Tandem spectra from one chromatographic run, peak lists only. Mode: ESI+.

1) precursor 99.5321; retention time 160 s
88.024 1.00 | 87.004 0.80 | 97.026 0.75 | 79.017 0.33

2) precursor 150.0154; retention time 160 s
132.002 1.00 | 127.993 0.44 | 107.048 0.33 | 150.018 0.31 | 128.964 0.29 | 133.064 0.27 | 118.966 0.20

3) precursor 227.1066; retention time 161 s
174.076 1.00 | 163.969 0.90 | 205.096 0.85 | 214.982 0.78 | 185.000 0.75 | 186.956 0.64 | 168.103 0.61 | 107.046 0.59 | 196.085 0.59 | 143.994 0.58

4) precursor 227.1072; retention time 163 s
227.104 1.00 | 174.073 0.15 | 183.077 0.15 | 113.025 0.14 | 193.064 0.14 | 205.088 0.13 | 161.969 0.13 | 184.971 0.13 | 161.064 0.12 | 207.083 0.12

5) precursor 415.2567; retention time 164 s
415.259 1.00 | 133.085 0.53 | 202.106 0.19 | 287.183 0.18 | 268.166 0.17 | 154.012 0.16 | 151.096 0.16 | 391.245 0.15 | 257.079 0.13 | 239.156 0.13

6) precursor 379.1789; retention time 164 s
379.176 1.00 | 361.174 0.14 | 362.173 0.12 | 333.065 0.12 | 262.174 0.10 | 164.923 0.10 | 183.112 0.10 | 377.179 0.10 | 320.102 0.09 | 320.383 0.09

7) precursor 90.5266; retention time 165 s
88.023 1.00 | 79.018 0.81 | 89.012 0.33 | 78.945 0.18

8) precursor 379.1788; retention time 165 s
379.178 1.00 | 377.172 0.42 | 362.172 0.22 | 317.828 0.22 | 151.113 0.20 | 263.119 0.19 | 247.073 0.18 | 280.125 0.17 | 350.991 0.17 | 246.154 0.15

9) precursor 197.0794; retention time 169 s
174.974 1.00 | 167.047 0.57 | 178.044 0.54 | 197.076 0.52 | 193.122 0.50 | 155.110 0.49 | 162.103 0.49 | 156.958 0.46 | 194.909 0.38 | 154.974 0.38

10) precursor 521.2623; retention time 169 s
329.124 1.00 | 498.498 1.00 | 510.711 1.00 | 249.105 0.90 | 507.498 0.90 | 317.162 0.80 | 454.465 0.78 | 194.113 0.77 | 481.539 0.75 | 510.006 0.73

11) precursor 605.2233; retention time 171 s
605.221 1.00 | 535.082 0.27 | 590.423 0.27 | 411.206 0.24 | 195.067 0.23 | 213.116 0.22 | 132.118 0.21 | 566.374 0.21 | 188.078 0.20 | 517.191 0.20

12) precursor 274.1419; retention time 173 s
274.140 1.00 | 144.075 0.35 | 252.959 0.33 | 138.071 0.33 | 180.911 0.33 | 257.969 0.33 | 234.945 0.28 | 175.050 0.26 | 216.946 0.25 | 198.992 0.09

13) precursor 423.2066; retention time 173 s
215.843 1.00 | 313.175 0.86 | 265.139 0.78 | 111.040 0.75 | 182.061 0.72 | 275.091 0.72 | 352.154 0.72 | 273.057 0.69 | 421.198 0.69 | 310.033 0.67

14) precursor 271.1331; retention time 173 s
271.133 1.00 | 227.110 0.28 | 157.085 0.27 | 264.129 0.26 | 152.051 0.24 | 98.963 0.22 | 269.124 0.20 | 189.037 0.19 | 207.054 0.19 | 230.948 0.19

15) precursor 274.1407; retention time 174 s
274.138 1.00 | 272.130 0.16 | 164.058 0.16 | 235.943 0.16 | 242.913 0.15 | 239.060 0.15 | 135.063 0.14 | 120.049 0.14 | 191.938 0.13 | 257.970 0.13

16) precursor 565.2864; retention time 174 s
565.284 1.00 | 361.044 0.25 | 425.422 0.21 | 285.157 0.19 | 117.112 0.18 | 377.956 0.18 | 489.153 0.18 | 272.895 0.18 | 291.119 0.17 | 447.904 0.17

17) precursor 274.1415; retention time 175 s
274.140 1.00 | 257.988 0.19 | 232.043 0.19 | 208.953 0.15 | 177.016 0.13 | 213.029 0.12 | 237.124 0.12 | 174.998 0.12 | 198.953 0.12 | 135.066 0.11

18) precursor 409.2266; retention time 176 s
147.045 1.00 | 189.093 0.98 | 192.073 0.86 | 148.045 0.72 | 101.044 0.59 | 206.122 0.57 | 145.082 0.49 | 290.902 0.48 | 191.074 0.47 | 121.027 0.45

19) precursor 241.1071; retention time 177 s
241.106 1.00 | 129.050 0.13 | 107.960 0.12 | 233.132 0.11 | 144.051 0.11 | 119.049 0.10 | 223.025 0.09 | 160.983 0.09 | 181.008 0.09 | 207.097 0.08

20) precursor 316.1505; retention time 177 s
316.147 1.00 | 226.092 0.40 | 160.091 0.38 | 285.242 0.36 | 261.138 0.34 | 248.955 0.33 | 133.106 0.33 | 107.067 0.32 | 258.078 0.32 | 203.011 0.28

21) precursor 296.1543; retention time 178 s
296.150 1.00 | 286.142 0.11 | 279.144 0.08 | 262.132 0.08 | 294.149 0.07 | 241.110 0.07 | 182.058 0.06 | 277.213 0.06 | 217.001 0.06 | 218.895 0.05

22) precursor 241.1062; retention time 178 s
241.105 1.00 | 212.073 0.14 | 199.987 0.13 | 86.094 0.12 | 196.919 0.11 | 160.985 0.09 | 200.170 0.09 | 194.909 0.08 | 216.960 0.08 | 97.988 0.08

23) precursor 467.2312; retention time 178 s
467.227 1.00 | 449.223 0.20 | 439.493 0.18 | 420.159 0.16 | 250.857 0.14 | 143.124 0.14 | 370.872 0.14 | 412.869 0.13 | 465.228 0.13 | 325.156 0.12

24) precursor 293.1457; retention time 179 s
293.144 1.00 | 183.082 0.20 | 190.132 0.20 | 249.115 0.19 | 153.068 0.18 | 265.171 0.18 | 230.153 0.17 | 161.064 0.16 | 207.046 0.16 | 96.086 0.15

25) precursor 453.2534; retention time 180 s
147.048 1.00 | 145.069 0.66 | 191.073 0.35 | 235.105 0.29 | 104.022 0.27 | 451.255 0.22 | 121.034 0.22 | 165.058 0.20 | 103.019 0.20 | 192.075 0.17

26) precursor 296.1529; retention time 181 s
296.153 1.00 | 199.141 0.30 | 270.990 0.21 | 178.140 0.18 | 206.060 0.17 | 245.955 0.17 | 265.107 0.16 | 280.182 0.16 | 237.216 0.16 | 102.064 0.15

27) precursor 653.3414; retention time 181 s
653.336 1.00 | 537.985 0.08 | 312.029 0.07 | 635.465 0.06 | 564.606 0.06 | 508.830 0.05 | 275.871 0.05 | 447.901 0.05 | 484.275 0.05 | 508.790 0.04

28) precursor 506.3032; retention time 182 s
147.048 1.00 | 506.302 0.68 | 149.050 0.62 | 145.066 0.58 | 453.249 0.57 | 148.044 0.51 | 235.096 0.49 | 283.096 0.38 | 454.259 0.34 | 189.097 0.34

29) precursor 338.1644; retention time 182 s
338.160 1.00 | 327.661 0.21 | 174.990 0.21 | 336.216 0.20 | 83.021 0.19 | 243.081 0.17 | 285.211 0.15 | 286.900 0.14 | 294.182 0.11 | 310.917 0.11

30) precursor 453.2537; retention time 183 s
147.047 1.00 | 103.023 0.55 | 191.070 0.42 | 148.050 0.41 | 298.200 0.40 | 267.170 0.36 | 265.800 0.35 | 235.099 0.30 | 362.088 0.28 | 337.231 0.27

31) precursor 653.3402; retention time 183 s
653.335 1.00 | 597.967 0.06 | 284.138 0.05 | 527.802 0.05 | 532.992 0.05 | 580.462 0.05 | 516.924 0.05 | 454.742 0.04 | 566.143 0.04 | 571.013 0.04

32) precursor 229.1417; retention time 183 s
229.140 1.00 | 205.127 0.41 | 116.007 0.31 | 133.097 0.30 | 163.935 0.23 | 169.139 0.23 | 162.009 0.22 | 183.015 0.19 | 159.968 0.18 | 223.798 0.09

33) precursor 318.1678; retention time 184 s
318.164 1.00 | 190.121 0.07 | 211.049 0.06 | 194.917 0.06 | 316.152 0.05 | 206.937 0.05 | 181.048 0.04 | 275.075 0.04 | 267.912 0.04 | 151.035 0.04

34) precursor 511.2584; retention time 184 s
511.252 1.00 | 509.256 0.61 | 493.261 0.17 | 145.065 0.16 | 103.019 0.15 | 179.092 0.15 | 463.264 0.14 | 468.862 0.14 | 361.094 0.14 | 414.504 0.13

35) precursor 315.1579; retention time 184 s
188.104 1.00 | 207.155 0.88 | 281.082 0.85 | 189.049 0.83 | 295.015 0.80 | 89.068 0.77 | 237.020 0.74 | 181.104 0.73 | 263.155 0.70 | 278.898 0.68

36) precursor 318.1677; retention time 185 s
318.166 1.00 | 316.150 0.08 | 272.903 0.07 | 133.097 0.06 | 199.127 0.06 | 89.061 0.05 | 288.111 0.05 | 295.189 0.05 | 223.011 0.05 | 261.888 0.05

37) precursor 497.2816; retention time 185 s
147.047 1.00 | 191.073 0.62 | 235.102 0.36 | 148.052 0.29 | 145.069 0.22 | 189.094 0.18 | 497.283 0.15 | 436.874 0.14 | 430.376 0.13 | 103.024 0.13

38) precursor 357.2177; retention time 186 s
216.121 1.00 | 250.152 0.63 | 291.201 0.39 | 124.123 0.39 | 89.055 0.37 | 335.146 0.35 | 251.161 0.32 | 159.064 0.31 | 305.199 0.30 | 247.098 0.30

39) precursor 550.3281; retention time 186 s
550.328 1.00 | 497.277 0.68 | 147.047 0.53 | 191.074 0.37 | 455.231 0.36 | 189.096 0.32 | 235.108 0.32 | 121.032 0.26 | 312.152 0.26 | 233.129 0.26

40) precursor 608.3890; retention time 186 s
608.386 1.00 | 497.659 0.42 | 133.087 0.37 | 341.823 0.37 | 563.170 0.35 | 338.949 0.29 | 310.188 0.28 | 456.818 0.28 | 226.134 0.28 | 384.348 0.28

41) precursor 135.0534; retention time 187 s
135.051 1.00 | 115.578 0.18

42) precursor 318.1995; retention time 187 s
89.059 1.00 | 155.098 0.84 | 133.086 0.67 | 177.111 0.66 | 124.079 0.29 | 168.106 0.29 | 199.126 0.29 | 164.106 0.26 | 134.091 0.24 | 265.155 0.21

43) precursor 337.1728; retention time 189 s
196.095 1.00 | 329.694 0.88 | 205.086 0.86 | 240.116 0.86 | 251.083 0.85 | 285.157 0.85 | 174.070 0.83 | 217.113 0.83 | 219.098 0.78 | 177.114 0.77

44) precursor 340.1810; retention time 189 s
340.178 1.00 | 337.665 0.09 | 102.072 0.07 | 325.404 0.07 | 133.085 0.07 | 310.116 0.06 | 296.968 0.06 | 299.090 0.06 | 103.069 0.06 | 221.141 0.05

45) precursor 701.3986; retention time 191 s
701.393 1.00 | 698.367 0.02 | 646.138 0.02 | 588.313 0.01 | 681.427 0.01 | 490.422 0.01 | 516.079 0.01 | 698.956 0.01 | 299.011 0.01 | 560.445 0.01

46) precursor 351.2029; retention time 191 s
144.076 1.00 | 133.089 0.94 | 166.092 0.93 | 89.061 0.69 | 188.100 0.68 | 134.085 0.43 | 153.080 0.41 | 175.101 0.39 | 329.193 0.39 | 157.080 0.37

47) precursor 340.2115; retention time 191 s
133.085 1.00 | 177.112 0.74 | 89.058 0.60 | 178.116 0.59 | 263.077 0.46 | 146.090 0.45 | 96.055 0.42 | 186.122 0.42 | 102.067 0.40 | 134.089 0.40

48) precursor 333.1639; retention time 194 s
201.065 1.00 | 276.922 0.93 | 173.056 0.85 | 237.060 0.77 | 133.085 0.75 | 250.155 0.74 | 166.077 0.72 | 227.104 0.69 | 273.034 0.69 | 211.204 0.67

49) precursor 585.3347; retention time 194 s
147.048 1.00 | 191.074 0.54 | 235.098 0.36 | 103.021 0.23 | 189.092 0.20 | 101.043 0.16 | 145.069 0.13 | 360.889 0.09 | 134.087 0.09 | 279.126 0.09

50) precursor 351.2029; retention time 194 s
144.077 1.00 | 89.060 0.75 | 210.119 0.58 | 133.083 0.54 | 188.111 0.47 | 276.148 0.42 | 166.095 0.41 | 182.077 0.40 | 167.088 0.35 | 283.173 0.33

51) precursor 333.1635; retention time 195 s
333.161 1.00 | 288.860 0.15 | 265.174 0.13 | 145.072 0.11 | 146.092 0.11 | 314.176 0.10 | 166.087 0.10 | 144.080 0.09 | 107.048 0.09 | 147.055 0.09

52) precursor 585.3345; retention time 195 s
147.048 1.00 | 161.117 0.35 | 189.090 0.31 | 148.047 0.28 | 279.126 0.27 | 235.101 0.27 | 581.761 0.26 | 258.097 0.26 | 518.014 0.25 | 145.067 0.25

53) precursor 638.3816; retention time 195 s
147.046 1.00 | 586.344 0.63 | 638.376 0.57 | 625.321 0.50 | 235.107 0.46 | 500.693 0.46 | 132.080 0.45 | 441.939 0.44 | 521.497 0.44 | 277.160 0.42

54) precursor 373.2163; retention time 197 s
133.085 1.00 | 89.056 0.62 | 351.207 0.50 | 254.137 0.47 | 188.099 0.45 | 166.092 0.44 | 144.080 0.44 | 266.169 0.43 | 133.117 0.40 | 87.045 0.40

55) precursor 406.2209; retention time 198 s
406.218 1.00 | 188.104 0.05 | 395.727 0.05 | 403.721 0.04 | 177.109 0.03 | 359.195 0.02 | 389.182 0.02 | 324.812 0.02 | 395.291 0.02 | 337.048 0.02

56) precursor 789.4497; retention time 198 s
789.448 1.00 | 550.568 0.07 | 483.330 0.06 | 676.232 0.05 | 786.422 0.05 | 751.908 0.05 | 679.023 0.05 | 309.075 0.05 | 743.874 0.05 | 662.873 0.05

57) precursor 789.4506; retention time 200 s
789.445 1.00 | 113.872 0.11 | 132.107 0.10 | 398.235 0.09 | 556.942 0.09 | 367.871 0.09 | 306.674 0.09 | 553.919 0.08 | 639.361 0.08 | 503.202 0.08

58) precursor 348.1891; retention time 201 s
147.048 1.00 | 145.066 1.00 | 216.109 0.90 | 133.083 0.64 | 191.072 0.50 | 221.140 0.47 | 155.098 0.44 | 183.106 0.42 | 177.111 0.41 | 238.121 0.41

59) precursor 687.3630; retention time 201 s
687.359 1.00 | 580.049 0.14 | 569.317 0.13 | 286.967 0.10 | 587.767 0.10 | 685.360 0.09 | 645.290 0.09 | 532.114 0.09 | 370.883 0.09 | 537.698 0.08

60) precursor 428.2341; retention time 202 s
428.231 1.00 | 133.087 0.04 | 425.218 0.04 | 417.233 0.04 | 196.087 0.03 | 177.133 0.03 | 425.733 0.03 | 356.223 0.03 | 417.739 0.03 | 426.289 0.03

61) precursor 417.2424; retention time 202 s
232.131 1.00 | 233.077 0.90 | 166.092 0.85 | 133.084 0.83 | 188.102 0.71 | 144.074 0.68 | 276.154 0.65 | 210.117 0.63 | 89.059 0.58 | 307.193 0.40

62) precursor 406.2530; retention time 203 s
177.113 1.00 | 89.059 0.81 | 243.153 0.62 | 199.125 0.62 | 385.167 0.55 | 221.142 0.45 | 133.085 0.41 | 364.082 0.28 | 146.095 0.27 | 391.190 0.25

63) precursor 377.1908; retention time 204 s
377.188 1.00 | 147.049 0.49 | 124.083 0.44 | 133.086 0.33 | 265.165 0.31 | 219.906 0.26 | 199.133 0.25 | 102.065 0.24 | 177.111 0.24 | 96.042 0.23

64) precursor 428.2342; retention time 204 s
428.234 1.00 | 133.086 0.26 | 177.113 0.25 | 221.137 0.22 | 407.689 0.21 | 407.182 0.19 | 124.082 0.15 | 89.058 0.14 | 155.104 0.13 | 398.180 0.10

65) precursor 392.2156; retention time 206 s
147.048 1.00 | 133.086 0.99 | 145.067 0.97 | 216.108 0.71 | 226.102 0.69 | 260.135 0.64 | 261.124 0.61 | 103.021 0.59 | 148.051 0.57 | 89.060 0.56

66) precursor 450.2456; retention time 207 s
450.242 1.00 | 429.203 0.35 | 420.185 0.20 | 199.130 0.15 | 287.685 0.15 | 430.198 0.14 | 177.110 0.13 | 233.080 0.13 | 420.693 0.12 | 164.104 0.12

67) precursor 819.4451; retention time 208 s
819.438 1.00 | 801.421 0.04 | 344.010 0.04 | 384.184 0.03 | 611.204 0.03 | 489.849 0.03 | 611.337 0.03 | 628.161 0.03 | 641.807 0.03 | 553.109 0.02

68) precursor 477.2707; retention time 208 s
477.268 1.00 | 443.224 0.18 | 474.949 0.16 | 454.720 0.14 | 367.208 0.13 | 454.230 0.12 | 434.686 0.12 | 264.909 0.12 | 454.143 0.11 | 472.767 0.11

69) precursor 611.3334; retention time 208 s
611.332 1.00 | 609.320 0.47 | 608.817 0.42 | 133.094 0.29 | 221.137 0.28 | 600.343 0.28 | 250.133 0.27 | 258.957 0.26 | 133.086 0.25 | 374.223 0.25

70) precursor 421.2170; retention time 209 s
421.215 1.00 | 133.085 0.16 | 243.153 0.11 | 177.114 0.10 | 226.101 0.09 | 385.148 0.09 | 147.049 0.08 | 164.102 0.07 | 418.703 0.07 | 412.700 0.07

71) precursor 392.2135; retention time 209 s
147.047 1.00 | 173.114 0.56 | 173.079 0.53 | 238.124 0.52 | 268.902 0.51 | 226.103 0.49 | 144.001 0.46 | 120.080 0.44 | 167.037 0.44 | 155.103 0.42

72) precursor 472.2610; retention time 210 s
472.257 1.00 | 451.210 0.94 | 442.222 0.84 | 470.247 0.78 | 430.220 0.50 | 199.122 0.43 | 262.841 0.42 | 168.103 0.41 | 447.741 0.37 | 146.093 0.36

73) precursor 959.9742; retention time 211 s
959.970 1.00 | 614.715 0.54 | 481.229 0.46 | 828.228 0.42 | 810.737 0.41 | 494.796 0.38 | 809.260 0.38 | 279.101 0.36 | 930.184 0.35 | 828.622 0.31

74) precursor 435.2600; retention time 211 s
435.255 1.00 | 147.046 0.99 | 166.092 0.78 | 133.085 0.71 | 177.114 0.70 | 161.091 0.66 | 80.055 0.60 | 282.151 0.58 | 89.061 0.57 | 145.068 0.56

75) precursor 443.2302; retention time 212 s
443.226 1.00 | 191.078 0.08 | 243.196 0.08 | 199.127 0.06 | 349.186 0.06 | 188.101 0.06 | 219.125 0.06 | 196.093 0.06 | 249.146 0.06 | 303.097 0.06

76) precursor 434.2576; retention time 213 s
147.049 1.00 | 191.071 0.82 | 260.133 0.76 | 239.112 0.53 | 248.116 0.45 | 226.097 0.41 | 173.072 0.35 | 199.095 0.33 | 238.123 0.28 | 155.102 0.26

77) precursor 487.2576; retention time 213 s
487.255 1.00 | 304.164 0.06 | 485.246 0.06 | 455.547 0.05 | 458.266 0.05 | 221.140 0.05 | 188.105 0.05 | 372.874 0.05 | 304.671 0.04 | 261.128 0.04

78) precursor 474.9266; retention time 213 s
474.926 1.00 | 199.092 0.77 | 86.097 0.51 | 473.212 0.32 | 469.215 0.30 | 419.226 0.28 | 455.717 0.26 | 305.164 0.26 | 149.981 0.25 | 251.074 0.25

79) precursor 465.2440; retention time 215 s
465.241 1.00 | 177.111 0.24 | 143.093 0.23 | 168.113 0.21 | 188.101 0.21 | 89.061 0.20 | 193.081 0.20 | 147.046 0.19 | 226.131 0.19 | 283.139 0.19

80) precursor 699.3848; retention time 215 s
699.383 1.00 | 329.189 0.23 | 113.054 0.21 | 133.096 0.21 | 696.033 0.21 | 567.278 0.20 | 697.151 0.20 | 448.995 0.20 | 601.961 0.20 | 259.085 0.19

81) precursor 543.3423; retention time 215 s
129.091 1.00 | 509.993 0.78 | 539.813 0.66 | 520.258 0.59 | 399.871 0.56 | 212.922 0.48 | 489.506 0.48 | 319.113 0.48 | 507.497 0.48 | 515.911 0.48

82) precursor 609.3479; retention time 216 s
609.347 1.00 | 567.299 0.08 | 536.118 0.05 | 305.153 0.04 | 379.206 0.04 | 600.254 0.04 | 283.296 0.04 | 275.164 0.03 | 495.057 0.03 | 524.767 0.03

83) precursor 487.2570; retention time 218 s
487.250 1.00 | 147.049 0.27 | 410.851 0.27 | 297.726 0.21 | 396.859 0.21 | 337.227 0.21 | 80.055 0.20 | 227.137 0.20 | 475.251 0.19 | 172.079 0.18

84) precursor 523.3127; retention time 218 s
523.307 1.00 | 508.574 0.16 | 508.930 0.14 | 478.771 0.13 | 177.114 0.12 | 498.495 0.11 | 133.002 0.11 | 508.224 0.11 | 189.039 0.11 | 432.375 0.10

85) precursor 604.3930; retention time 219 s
604.388 1.00 | 144.080 0.32 | 295.124 0.30 | 567.304 0.30 | 133.085 0.28 | 439.676 0.26 | 523.788 0.25 | 539.277 0.25 | 133.986 0.23 | 382.101 0.23

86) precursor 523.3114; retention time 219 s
523.310 1.00 | 508.584 0.27 | 503.588 0.19 | 498.489 0.18 | 177.113 0.13 | 329.182 0.13 | 503.263 0.13 | 520.770 0.13 | 133.082 0.12 | 232.125 0.12

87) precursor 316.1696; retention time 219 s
146.099 1.00 | 280.022 0.97 | 294.943 0.90 | 233.156 0.87 | 176.895 0.77 | 102.068 0.75 | 203.078 0.72 | 197.028 0.64 | 230.941 0.62 | 273.899 0.61

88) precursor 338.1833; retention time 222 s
338.180 1.00 | 317.113 0.11 | 232.129 0.07 | 144.075 0.07 | 86.072 0.06 | 326.125 0.06 | 247.010 0.06 | 81.970 0.06 | 144.111 0.06 | 283.196 0.06

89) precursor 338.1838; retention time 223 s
177.114 1.00 | 89.060 0.80 | 87.047 0.63 | 290.895 0.63 | 311.120 0.60 | 276.906 0.59 | 133.085 0.57 | 331.213 0.55 | 212.081 0.53 | 302.688 0.52

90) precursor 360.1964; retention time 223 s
360.193 1.00 | 322.119 0.08 | 210.115 0.07 | 301.012 0.07 | 188.100 0.07 | 294.188 0.07 | 345.820 0.07 | 129.091 0.07 | 243.124 0.07 | 193.070 0.07

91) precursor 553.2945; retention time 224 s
553.292 1.00 | 135.055 0.77 | 551.327 0.41 | 442.157 0.36 | 511.521 0.30 | 441.154 0.27 | 537.920 0.27 | 177.120 0.25 | 133.085 0.25 | 481.984 0.25

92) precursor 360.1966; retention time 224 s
360.196 1.00 | 151.050 0.41 | 280.045 0.39 | 249.143 0.35 | 225.136 0.33 | 262.831 0.33 | 279.117 0.31 | 129.048 0.30 | 277.952 0.29 | 349.201 0.29

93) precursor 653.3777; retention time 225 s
653.372 1.00 | 558.957 0.18 | 611.331 0.18 | 81.878 0.17 | 651.309 0.16 | 205.039 0.15 | 556.965 0.13 | 570.038 0.13 | 621.315 0.13 | 537.846 0.12

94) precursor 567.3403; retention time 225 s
567.334 1.00 | 373.046 0.33 | 565.314 0.30 | 564.609 0.30 | 532.164 0.29 | 227.062 0.28 | 145.066 0.28 | 485.106 0.28 | 558.130 0.27 | 546.943 0.27

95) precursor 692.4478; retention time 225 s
692.440 1.00 | 675.418 0.96 | 541.255 0.79 | 607.909 0.79 | 305.198 0.74 | 357.196 0.72 | 177.117 0.69 | 329.987 0.68 | 356.107 0.65 | 506.996 0.60

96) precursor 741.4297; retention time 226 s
741.422 1.00 | 699.387 0.12 | 738.984 0.07 | 739.903 0.06 | 739.849 0.06 | 699.516 0.05 | 439.259 0.05 | 697.204 0.05 | 704.966 0.05 | 517.181 0.05

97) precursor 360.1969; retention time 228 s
360.192 1.00 | 177.115 0.40 | 111.071 0.34 | 247.088 0.33 | 176.105 0.31 | 133.087 0.30 | 152.063 0.30 | 221.143 0.30 | 146.092 0.29 | 182.061 0.29

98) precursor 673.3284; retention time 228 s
673.328 1.00 | 671.371 0.50 | 670.378 0.43 | 641.324 0.22 | 173.124 0.21 | 226.945 0.20 | 175.093 0.19 | 301.226 0.19 | 456.809 0.19 | 195.052 0.19

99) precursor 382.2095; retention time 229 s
382.206 1.00 | 133.084 0.13 | 345.210 0.08 | 87.046 0.07 | 349.242 0.07 | 371.715 0.07 | 380.438 0.07 | 265.168 0.06 | 146.839 0.06 | 177.112 0.06

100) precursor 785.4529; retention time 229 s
785.450 1.00 | 736.829 0.11 | 743.400 0.10 | 181.083 0.09 | 86.099 0.09 | 261.170 0.08 | 744.433 0.08 | 645.845 0.08 | 313.165 0.07 | 289.185 0.07

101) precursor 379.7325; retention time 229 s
276.175 1.00 | 129.102 0.88 | 166.084 0.78 | 188.108 0.76 | 371.730 0.76 | 233.120 0.73 | 365.164 0.73 | 306.956 0.72 | 165.089 0.70 | 153.098 0.68

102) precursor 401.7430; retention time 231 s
311.966 1.00 | 393.232 0.93 | 171.152 0.91 | 303.142 0.90 | 232.127 0.88 | 250.124 0.84 | 173.120 0.79 | 177.114 0.78 | 361.910 0.78 | 393.731 0.74

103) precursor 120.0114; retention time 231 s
120.013 1.00 | 84.961 0.27

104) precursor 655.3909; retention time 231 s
655.385 1.00 | 477.011 0.11 | 89.061 0.10 | 181.064 0.10 | 556.473 0.10 | 419.336 0.09 | 475.123 0.09 | 651.427 0.09 | 653.230 0.08 | 283.186 0.08

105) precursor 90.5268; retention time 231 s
88.024 1.00 | 79.018 0.16 | 88.001 0.07 | 79.109 0.07

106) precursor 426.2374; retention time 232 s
426.231 1.00 | 423.729 0.11 | 133.085 0.10 | 326.049 0.09 | 144.981 0.09 | 423.246 0.09 | 373.219 0.08 | 407.933 0.08 | 340.264 0.08 | 402.704 0.08

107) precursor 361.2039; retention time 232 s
361.202 1.00 | 196.057 0.31 | 133.085 0.28 | 350.142 0.27 | 195.879 0.26 | 89.062 0.24 | 215.028 0.23 | 237.124 0.21 | 359.202 0.20 | 298.165 0.20

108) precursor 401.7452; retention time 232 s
133.083 1.00 | 155.099 0.82 | 164.109 0.62 | 177.111 0.57 | 252.134 0.55 | 393.251 0.50 | 393.719 0.50 | 85.065 0.47 | 198.084 0.45 | 167.070 0.43

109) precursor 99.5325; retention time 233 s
88.020 1.00 | 97.028 0.75

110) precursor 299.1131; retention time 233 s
299.109 1.00 | 276.780 0.21 | 270.110 0.20 | 231.979 0.16 | 211.054 0.14 | 135.054 0.14 | 211.178 0.14 | 262.142 0.14 | 297.174 0.13 | 280.978 0.12

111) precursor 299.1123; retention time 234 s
299.111 1.00 | 245.169 0.13 | 194.901 0.12 | 181.056 0.11 | 191.080 0.11 | 239.239 0.11 | 297.075 0.11 | 273.998 0.11 | 209.097 0.10 | 285.712 0.10

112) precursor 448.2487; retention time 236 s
448.246 1.00 | 102.066 0.17 | 177.109 0.13 | 401.711 0.12 | 439.522 0.10 | 427.217 0.10 | 284.137 0.10 | 412.259 0.10 | 445.232 0.09 | 230.138 0.08

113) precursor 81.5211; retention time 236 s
79.019 1.00

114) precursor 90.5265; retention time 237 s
88.022 1.00 | 79.017 0.62 | 81.524 0.35 | 87.858 0.33 | 90.525 0.32 | 87.523 0.31 | 88.526 0.29 | 79.277 0.10 | 88.085 0.07

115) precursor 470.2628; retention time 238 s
470.261 1.00 | 462.981 0.23 | 436.180 0.22 | 467.247 0.22 | 169.110 0.21 | 167.068 0.21 | 364.374 0.19 | 456.482 0.19 | 175.093 0.17 | 362.115 0.17

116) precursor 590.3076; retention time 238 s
590.303 1.00 | 587.330 0.21 | 586.984 0.21 | 138.026 0.17 | 133.086 0.16 | 464.094 0.15 | 175.119 0.15 | 365.674 0.15 | 588.617 0.15 | 144.080 0.15

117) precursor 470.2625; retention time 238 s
470.260 1.00 | 102.068 0.19 | 121.045 0.18 | 134.092 0.18 | 85.064 0.17 | 105.037 0.16 | 330.906 0.16 | 411.017 0.16 | 436.704 0.16 | 467.240 0.15

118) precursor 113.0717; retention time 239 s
86.060 1.00 | 113.074 0.61 | 95.023 0.39

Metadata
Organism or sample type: Homo sapiens
MS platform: maXis
Material: hand skin swab
Clinical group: healthy
Method: C18 reverse phase, ESI positive, maXis
Extract: ethanol-water (1:1)
Title: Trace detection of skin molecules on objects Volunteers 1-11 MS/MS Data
